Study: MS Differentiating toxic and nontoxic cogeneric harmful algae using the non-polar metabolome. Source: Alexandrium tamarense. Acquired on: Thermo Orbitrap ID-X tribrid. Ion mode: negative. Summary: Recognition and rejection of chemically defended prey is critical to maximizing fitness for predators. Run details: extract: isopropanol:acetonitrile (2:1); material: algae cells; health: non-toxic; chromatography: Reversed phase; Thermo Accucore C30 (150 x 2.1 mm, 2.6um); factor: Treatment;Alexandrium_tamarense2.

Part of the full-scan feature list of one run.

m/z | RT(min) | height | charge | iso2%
833.688 | 4.28 | 1.7e5 | 1 | -
565.556 | 4.29 | 4.8e5 | 1 | -
627.484 | 4.29 | 3.6e5 | 1 | -
1121.333 | 4.29 | 2.7e5 | - | -
843.561 | 4.29 | 2.2e5 | 1 | -
227.181 | 4.29 | 1.9e5 | - | -
949.620 | 4.29 | 1.8e5 | 1 | -
1333.000 | 4.30 | 4.0e5 | 1 | 46
806.543 | 4.30 | 3.8e5 | 1 | -
677.499 | 4.30 | 2.3e5 | - | -
933.539 | 4.30 | 1.8e5 | - | -
530.431 | 4.31 | 5.3e5 | - | -
1423.053 | 4.31 | 3.8e5 | 1 | 46
689.645 | 4.31 | 2.9e5 | - | -
927.636 | 4.31 | 2.9e5 | 1 | -
841.536 | 4.31 | 2.0e5 | - | -
624.601 | 4.31 | 1.7e5 | - | -
1342.025 | 4.32 | 6.9e5 | 1 | 47
739.500 | 4.32 | 4.4e5 | - | -
648.512 | 4.32 | 2.8e5 | - | -
770.434 | 4.32 | 2.5e5 | - | -
1480.074 | 4.32 | 2.4e5 | 1 | -
1260.016 | 4.32 | 2.3e5 | 1 | -
1623.158 | 4.32 | 2.0e5 | 1 | -
830.592 | 4.33 | 6.2e5 | 1 | -
1272.017 | 4.33 | 2.5e5 | 1 | -
704.628 | 4.33 | 1.7e5 | - | -
197.808 | 4.33 | 1.6e5 | - | -
714.508 | 4.34 | 4.6e5 | 1 | -
823.558 | 4.34 | 4.5e5 | 1 | -
529.427 | 4.34 | 1.3e6 | - | -
738.496 | 4.34 | 9.8e5 | - | -
467.448 | 4.34 | 8.3e5 | 1 | -
664.597 | 4.34 | 3.9e5 | - | -
1009.555 | 4.34 | 2.4e5 | - | -
872.626 | 4.34 | 2.3e5 | 1 | -
173.436 | 4.34 | 2.1e5 | - | -
777.698 | 4.34 | 1.8e5 | - | -
951.636 | 4.34 | 1.7e5 | 1 | -
1383.016 | 4.35 | 9.0e5 | 1 | 56
481.463 | 4.35 | 7.6e5 | - | -
632.456 | 4.35 | 7.3e5 | 1 | -
702.531 | 4.35 | 4.6e5 | 1 | -
1241.933 | 4.35 | 3.7e5 | 1 | -
853.563 | 4.35 | 3.7e5 | - | -
170.833 | 4.35 | 3.2e5 | - | -
600.499 | 4.35 | 3.1e5 | 1 | -
691.661 | 4.35 | 2.7e5 | 1 | -
168.836 | 4.35 | 2.3e5 | - | -
483.454 | 4.35 | 2.1e5 | - | -
761.594 | 4.35 | 1.8e5 | - | -
703.515 | 4.35 | 1.7e5 | - | -
675.568 | 4.36 | 1.3e6 | 1 | -
589.501 | 4.36 | 5.0e5 | - | -
749.473 | 4.36 | 3.9e5 | 1 | -
521.470 | 4.36 | 2.9e5 | - | -
1498.005 | 4.36 | 2.2e5 | 1 | 65
172.830 | 4.36 | 1.8e5 | - | -
1239.918 | 4.36 | 1.7e5 | 1 | -
745.484 | 4.36 | 1.6e5 | - | -
743.532 | 4.37 | 1.2e6 | 1 | 9
871.482 | 4.37 | 1.1e6 | 1 | 24
255.233 | 4.37 | 4.4e5 | 1 | -
607.530 | 4.37 | 3.8e5 | 1 | -
611.453 | 4.37 | 3.4e5 | - | -
550.494 | 4.37 | 2.8e5 | - | -
1010.558 | 4.37 | 1.9e5 | - | -
690.648 | 4.37 | 1.8e5 | - | -
843.615 | 4.37 | 1.7e5 | 1 | -
651.531 | 4.37 | 1.6e5 | - | -
647.598 | 4.38 | 3.5e5 | 1 | -
705.531 | 4.38 | 2.8e5 | - | -
614.500 | 4.38 | 2.3e5 | - | -
774.495 | 4.38 | 2.0e5 | 1 | -
732.563 | 4.38 | 1.9e5 | - | -
740.547 | 4.39 | 1.0e6 | 1 | 12
821.534 | 4.39 | 1.8e5 | - | -
721.502 | 4.41 | 4.0e5 | 1 | -
479.448 | 4.42 | 6.5e5 | 1 | -
713.492 | 4.42 | 3.0e5 | 1 | -
728.547 | 4.42 | 2.8e5 | 1 | -
273.187 | 4.42 | 2.2e5 | - | -
659.505 | 4.42 | 2.1e5 | - | -
367.264 | 4.42 | 2.0e5 | - | -
997.519 | 4.42 | 1.9e5 | 1 | -
629.981 | 4.42 | 1.7e5 | - | -
538.493 | 4.42 | 1.7e5 | - | -
650.468 | 4.43 | 8.4e5 | 1 | -
660.501 | 4.43 | 8.2e5 | 1 | -
1099.664 | 4.43 | 6.6e5 | 1 | -
1118.934 | 4.43 | 4.7e5 | 1 | 42
772.522 | 4.43 | 3.6e5 | - | -
659.475 | 4.43 | 3.3e5 | - | -
1139.033 | 4.43 | 2.9e5 | 1 | -
1355.000 | 4.43 | 2.9e5 | 1 | 37
1074.871 | 4.43 | 1.9e5 | 1 | -
987.523 | 4.44 | 3.1e5 | 1 | -
636.277 | 4.44 | 2.3e5 | - | -
1169.043 | 4.44 | 2.0e5 | 1 | -
1068.955 | 4.44 | 1.7e5 | 1 | -
985.519 | 4.45 | 1.2e6 | - | -
552.465 | 4.45 | 5.4e5 | 1 | -
1185.994 | 4.45 | 5.2e5 | 1 | 43
1141.971 | 4.45 | 3.2e5 | 1 | -
915.546 | 4.45 | 2.6e5 | 1 | -
714.508 | 4.45 | 2.5e5 | - | -
1267.056 | 4.45 | 2.2e5 | 1 | -
792.681 | 4.45 | 2.2e5 | - | -
857.522 | 4.45 | 1.7e5 | 1 | -
1286.032 | 4.46 | 2.6e5 | 1 | -
798.537 | 4.46 | 1.0e6 | 1 | 17
677.547 | 4.46 | 5.9e5 | 1 | -
688.425 | 4.46 | 4.9e5 | - | -
746.488 | 4.46 | 3.8e5 | - | -
689.547 | 4.46 | 3.7e5 | 1 | 26
830.592 | 4.46 | 3.2e5 | 1 | -
689.511 | 4.46 | 3.0e5 | 1 | -
819.673 | 4.46 | 2.0e5 | - | -
706.435 | 4.46 | 1.9e5 | - | -
731.521 | 4.46 | 1.8e5 | - | -
1337.026 | 4.47 | 1.3e6 | 1 | 33
651.593 | 4.47 | 8.4e5 | 1 | -
986.522 | 4.47 | 8.3e5 | - | -
873.459 | 4.47 | 6.3e5 | 1 | -
1213.985 | 4.47 | 4.6e5 | 1 | 33
841.522 | 4.47 | 4.4e5 | - | -
763.646 | 4.47 | 2.8e5 | - | -
837.529 | 4.47 | 2.6e5 | - | -
769.547 | 4.47 | 2.5e5 | - | -
630.487 | 4.47 | 2.4e5 | - | -
762.670 | 4.47 | 2.0e5 | - | -
689.609 | 4.47 | 1.8e5 | - | -
833.724 | 4.47 | 1.8e5 | 1 | -
808.676 | 4.47 | 1.7e5 | 1 | -
803.713 | 4.47 | 1.7e5 | - | -
1125.680 | 4.48 | 5.0e5 | 1 | -
485.274 | 4.48 | 3.7e5 | - | -
1103.729 | 4.48 | 3.2e5 | - | -
1074.780 | 4.48 | 2.7e5 | - | -
1294.074 | 4.48 | 2.1e5 | - | -
683.489 | 4.48 | 1.8e5 | - | -
794.660 | 4.48 | 1.8e5 | - | -
1098.966 | 4.48 | 1.8e5 | - | -
158.975 | 4.49 | 1.3e6 | - | -
439.252 | 4.49 | 1.1e6 | - | -
928.834 | 4.49 | 4.1e5 | 1 | -
791.677 | 4.49 | 4.0e5 | - | -
650.617 | 4.49 | 3.3e5 | - | -
903.636 | 4.49 | 3.1e5 | 1 | -
863.699 | 4.49 | 2.4e5 | 1 | -
849.719 | 4.49 | 2.3e5 | 1 | -
893.746 | 4.49 | 2.2e5 | - | -
967.634 | 4.49 | 2.0e5 | 1 | -
722.675 | 4.49 | 1.8e5 | - | -
877.714 | 4.49 | 1.7e5 | - | -
875.735 | 4.49 | 1.6e5 | - | -
703.563 | 4.50 | 1.1e6 | 1 | 20
735.651 | 4.50 | 7.1e5 | 1 | -
846.535 | 4.50 | 6.2e5 | 1 | 19
691.563 | 4.50 | 4.8e5 | - | -
505.352 | 4.50 | 3.5e5 | - | -
777.698 | 4.50 | 2.6e5 | - | -
807.672 | 4.50 | 2.3e5 | - | -
819.709 | 4.50 | 2.3e5 | - | -
793.693 | 4.50 | 2.3e5 | 1 | -
779.677 | 4.50 | 2.1e5 | 1 | -
949.772 | 4.50 | 1.8e5 | - | -
576.476 | 4.50 | 1.8e5 | - | -
863.735 | 4.50 | 1.8e5 | - | -
765.662 | 4.50 | 1.7e5 | 1 | -
565.483 | 4.50 | 1.6e5 | - | -
586.505 | 4.51 | 8.7e5 | 1 | -
647.444 | 4.51 | 7.9e5 | 1 | 38
777.661 | 4.51 | 3.8e5 | 1 | -
692.566 | 4.51 | 3.6e5 | 1 | -
530.431 | 4.51 | 3.3e5 | - | -
751.646 | 4.51 | 3.1e5 | - | -
747.651 | 4.51 | 3.0e5 | - | -
581.515 | 4.51 | 2.9e5 | - | -
173.436 | 4.51 | 2.4e5 | - | -
709.635 | 4.51 | 2.3e5 | 1 | -
892.541 | 4.51 | 2.2e5 | 1 | -
642.490 | 4.51 | 1.9e5 | - | -
771.451 | 4.51 | 1.8e5 | - | -
481.463 | 4.52 | 8.4e5 | 1 | -
631.458 | 4.52 | 8.3e5 | 1 | -
739.516 | 4.52 | 8.0e5 | 1 | -
721.635 | 4.52 | 5.0e5 | - | -
659.480 | 4.52 | 4.7e5 | - | -
749.667 | 4.52 | 4.1e5 | - | -
763.682 | 4.52 | 3.5e5 | - | -
835.704 | 4.52 | 2.7e5 | - | -
805.693 | 4.52 | 2.5e5 | 1 | -
821.688 | 4.52 | 2.4e5 | 1 | -
594.518 | 4.52 | 2.1e5 | - | -
566.523 | 4.52 | 1.9e5 | - | -
634.585 | 4.52 | 1.9e5 | - | -
717.640 | 4.52 | 1.8e5 | - | -
609.510 | 4.52 | 1.8e5 | - | -
659.598 | 4.52 | 1.7e5 | 1 | -
791.583 | 4.52 | 1.7e5 | 1 | -
815.514 | 4.52 | 1.6e5 | - | -
704.547 | 4.53 | 9.1e5 | 1 | 13
844.595 | 4.53 | 3.7e5 | - | -
1485.102 | 4.53 | 2.9e5 | 1 | 58
829.563 | 4.53 | 2.6e5 | - | -
1243.934 | 4.53 | 2.2e5 | 1 | -
721.672 | 4.53 | 2.1e5 | - | -
775.682 | 4.53 | 2.0e5 | - | -
453.395 | 4.53 | 1.9e5 | - | -
751.609 | 4.53 | 1.6e5 | - | -
717.579 | 4.54 | 3.2e5 | 1 | -
1028.569 | 4.54 | 1.7e5 | - | -
1269.950 | 4.55 | 6.9e5 | 1 | -
875.553 | 4.55 | 6.4e5 | 1 | 22
639.484 | 4.55 | 2.4e5 | - | -
577.556 | 4.55 | 2.2e5 | 1 | -
425.364 | 4.55 | 1.6e5 | - | -
675.465 | 4.56 | 9.3e5 | 1 | 14
1099.273 | 4.56 | 6.9e5 | 1 | 88
495.479 | 4.56 | 5.3e5 | 1 | -
953.652 | 4.56 | 5.2e5 | 1 | 26
940.614 | 4.56 | 4.4e5 | 1 | 29
840.582 | 4.56 | 3.8e5 | 1 | -
841.657 | 4.56 | 3.6e5 | 1 | -
1385.071 | 4.56 | 3.5e5 | 1 | 38
674.468 | 4.56 | 2.4e5 | - | -
893.631 | 4.56 | 2.1e5 | - | -
764.686 | 4.56 | 1.9e5 | - | -
723.651 | 4.56 | 1.9e5 | - | -
551.506 | 4.57 | 4.5e5 | - | -
1297.943 | 4.57 | 3.2e5 | 1 | 41
1323.942 | 4.57 | 1.8e5 | 1 | -
555.441 | 4.57 | 6.9e5 | 1 | -
788.545 | 4.57 | 5.4e5 | 1 | -
566.478 | 4.58 | 6.0e5 | 1 | -
816.540 | 4.58 | 2.0e5 | 1 | -
1501.139 | 4.58 | 1.9e5 | 1 | -
681.542 | 4.59 | 7.0e5 | 1 | -
774.573 | 4.59 | 5.4e5 | 1 | -
818.556 | 4.59 | 2.9e5 | 1 | -
965.492 | 4.59 | 1.7e5 | - | -
841.530 | 4.60 | 1.2e6 | 1 | 14
509.459 | 4.60 | 1.1e6 | 1 | -
800.589 | 4.60 | 1.0e6 | 1 | 13
763.514 | 4.60 | 8.4e5 | 1 | 35
691.624 | 4.60 | 5.5e5 | 1 | -
576.499 | 4.60 | 5.1e5 | 1 | -
780.599 | 4.60 | 5.0e5 | 1 | -
549.490 | 4.61 | 7.9e5 | 1 | -
612.476 | 4.61 | 3.0e5 | 1 | -
887.520 | 4.61 | 3.0e5 | 1 | -
683.490 | 4.61 | 2.8e5 | 1 | -
690.492 | 4.61 | 2.5e5 | 1 | -
665.609 | 4.62 | 7.2e5 | 1 | -
798.610 | 4.62 | 5.6e5 | 1 | -
879.578 | 4.62 | 4.9e5 | 1 | 20
783.520 | 4.62 | 3.5e5 | 1 | -
702.503 | 4.62 | 1.8e5 | - | -
742.563 | 4.63 | 5.2e5 | 1 | 15
830.565 | 4.63 | 2.3e5 | - | -
736.483 | 4.63 | 2.2e5 | 1 | -
726.500 | 4.63 | 2.0e5 | - | -
727.496 | 4.64 | 6.0e5 | 1 | 17
844.571 | 4.64 | 4.9e5 | 1 | -
774.529 | 4.64 | 4.5e5 | - | -
842.555 | 4.64 | 3.7e5 | 1 | -
1132.627 | 4.64 | 2.0e5 | 1 | -
901.566 | 4.64 | 1.7e5 | 1 | -
824.553 | 4.65 | 7.4e5 | 1 | 16
759.521 | 4.65 | 7.1e5 | 1 | 17
708.561 | 4.65 | 6.3e5 | - | -
703.496 | 4.65 | 5.9e5 | 1 | -
749.492 | 4.65 | 2.8e5 | 1 | 31
873.498 | 4.65 | 2.3e5 | 1 | -
803.528 | 4.66 | 1.3e6 | 1 | 18
644.493 | 4.66 | 1.1e6 | - | -
780.509 | 4.66 | 2.9e5 | 1 | -
1135.349 | 4.66 | 2.0e5 | - | -
702.508 | 4.67 | 8.5e5 | 1 | 36
802.531 | 4.67 | 3.3e5 | - | -
645.496 | 4.69 | 4.2e5 | 1 | -
1311.081 | 4.69 | 2.8e5 | 1 | 46
703.527 | 4.69 | 2.4e5 | 1 | -
1074.621 | 4.69 | 4.1e5 | 1 | -
1039.566 | 4.69 | 3.5e5 | 1 | -
689.584 | 4.69 | 2.5e5 | 1 | -
743.532 | 4.69 | 2.5e5 | 1 | 84
760.504 | 4.69 | 2.2e5 | 1 | -
1252.044 | 4.70 | 7.9e5 | 1 | 48
566.478 | 4.70 | 5.2e5 | - | -
1214.025 | 4.70 | 4.2e5 | 1 | 28
843.672 | 4.70 | 3.4e5 | 1 | -
751.693 | 4.70 | 3.1e5 | 1 | -
1111.969 | 4.70 | 2.5e5 | - | -
1110.965 | 4.70 | 2.2e5 | - | -
673.520 | 4.70 | 2.0e5 | - | -
677.515 | 4.70 | 1.8e5 | - | -
600.453 | 4.71 | 1.1e6 | 1 | -
674.517 | 4.71 | 7.2e5 | 1 | 16
1337.097 | 4.71 | 3.6e5 | 1 | 42
1123.879 | 4.71 | 3.1e5 | 1 | -
669.436 | 4.71 | 2.7e5 | - | -
1009.555 | 4.71 | 2.0e5 | 1 | -
692.547 | 4.72 | 9.9e5 | 1 | -
1097.879 | 4.72 | 4.5e5 | 1 | 32
754.563 | 4.72 | 2.7e5 | 1 | -
1365.057 | 4.72 | 2.6e5 | 1 | 47
951.513 | 4.72 | 2.4e5 | 1 | -
676.552 | 4.72 | 1.8e5 | - | -
704.547 | 4.73 | 2.8e5 | 1 | -
173.436 | 4.73 | 2.3e5 | - | -
646.472 | 4.74 | 4.9e5 | 1 | -
937.611 | 4.74 | 2.2e5 | 1 | -
507.443 | 4.74 | 1.8e5 | 1 | -
611.446 | 4.75 | 9.0e5 | - | -
829.521 | 4.75 | 3.0e5 | 1 | -
959.913 | 4.75 | 2.6e5 | 1 | -
751.646 | 4.75 | 2.0e5 | - | -
487.441 | 4.76 | 1.1e6 | 1 | 36
924.657 | 4.77 | 7.9e5 | 1 | 17
565.456 | 4.77 | 2.4e5 | - | -
514.460 | 4.77 | 2.1e5 | - | -
1249.942 | 4.77 | 1.8e5 | 1 | -
699.476 | 4.78 | 7.4e5 | 1 | -
654.531 | 4.78 | 5.1e5 | 1 | -
612.449 | 4.78 | 2.7e5 | - | -
1085.945 | 4.78 | 2.4e5 | 1 | -
867.545 | 4.78 | 2.4e5 | 1 | -
893.630 | 4.78 | 1.7e5 | - | -
1161.976 | 4.79 | 1.2e6 | 1 | 39
684.524 | 4.79 | 5.8e5 | 1 | -
855.537 | 4.79 | 4.7e5 | 1 | -
963.626 | 4.79 | 3.7e5 | 1 | -
841.656 | 4.79 | 3.0e5 | 1 | -
686.477 | 4.79 | 2.7e5 | 1 | 43
676.484 | 4.80 | 1.1e6 | - | -
752.516 | 4.80 | 7.1e5 | - | -
917.544 | 4.80 | 3.6e5 | 1 | -
1124.660 | 4.80 | 3.3e5 | 1 | -
627.464 | 4.80 | 2.8e5 | 1 | -
567.510 | 4.80 | 2.8e5 | - | -
733.672 | 4.80 | 2.4e5 | - | -
823.483 | 4.80 | 2.3e5 | 1 | -
856.579 | 4.80 | 1.9e5 | - | -
591.535 | 4.80 | 1.8e5 | - | -
523.474 | 4.81 | 7.6e5 | - | -
633.473 | 4.81 | 4.4e5 | 1 | -
769.547 | 4.81 | 3.4e5 | 1 | -
830.592 | 4.81 | 3.3e5 | 1 | -
1058.598 | 4.81 | 3.3e5 | 1 | 29
853.620 | 4.81 | 2.4e5 | 1 | -
1325.974 | 4.81 | 2.2e5 | 1 | -
975.955 | 4.81 | 6.8e5 | 1 | 26
693.640 | 4.81 | 4.3e5 | 1 | -
745.468 | 4.81 | 2.5e5 | 1 | -
636.521 | 4.82 | 8.9e5 | 1 | -
979.667 | 4.82 | 3.5e5 | 1 | -
589.556 | 4.82 | 2.0e5 | 1 | -
1111.960 | 4.82 | 1.8e5 | 1 | -
663.629 | 4.83 | 7.0e5 | 1 | -
842.555 | 4.83 | 6.2e5 | 1 | -
493.464 | 4.83 | 5.8e5 | 1 | -
555.441 | 4.83 | 4.1e5 | - | -
582.460 | 4.83 | 2.9e5 | - | -
797.521 | 4.83 | 2.7e5 | 1 | -
820.317 | 4.83 | 2.2e5 | - | -
593.587 | 4.83 | 2.0e5 | 1 | -
637.461 | 4.83 | 1.9e5 | - | -
1275.958 | 4.83 | 1.9e5 | 1 | -
513.457 | 4.83 | 1.8e5 | - | -
845.630 | 4.83 | 1.8e5 | 1 | -
1018.949 | 4.83 | 1.8e5 | 1 | -
659.489 | 4.84 | 8.5e5 | 1 | -
661.614 | 4.84 | 8.3e5 | 1 | -
791.652 | 4.84 | 8.0e5 | 1 | -
549.490 | 4.84 | 6.0e5 | 1 | -
779.547 | 4.84 | 4.2e5 | 1 | -
649.460 | 4.84 | 2.1e5 | 1 | -
355.019 | 4.84 | 1.9e5 | - | -
705.640 | 4.85 | 4.1e5 | 1 | -
844.571 | 4.85 | 3.2e5 | 1 | -
895.646 | 4.85 | 2.6e5 | 1 | -
425.400 | 4.85 | 1.9e5 | - | -
773.467 | 4.85 | 1.8e5 | 1 | -
729.531 | 4.86 | 1.2e6 | 1 | 12
581.457 | 4.86 | 6.2e5 | - | -
845.688 | 4.86 | 4.3e5 | 1 | -
677.515 | 4.86 | 4.1e5 | 1 | -
689.500 | 4.86 | 3.2e5 | 1 | -
857.522 | 4.86 | 2.5e5 | 1 | -
903.582 | 4.87 | 8.4e5 | 1 | 20
825.566 | 4.87 | 4.0e5 | 1 | 35
771.484 | 4.87 | 3.2e5 | 1 | -
1301.974 | 4.87 | 2.3e5 | 1 | -
248.961 | 4.87 | 2.0e5 | - | -
949.572 | 4.87 | 1.8e5 | 1 | -
989.469 | 4.87 | 1.7e5 | 1 | -
785.536 | 4.88 | 3.7e5 | 1 | -
829.543 | 4.89 | 4.0e5 | 1 | -
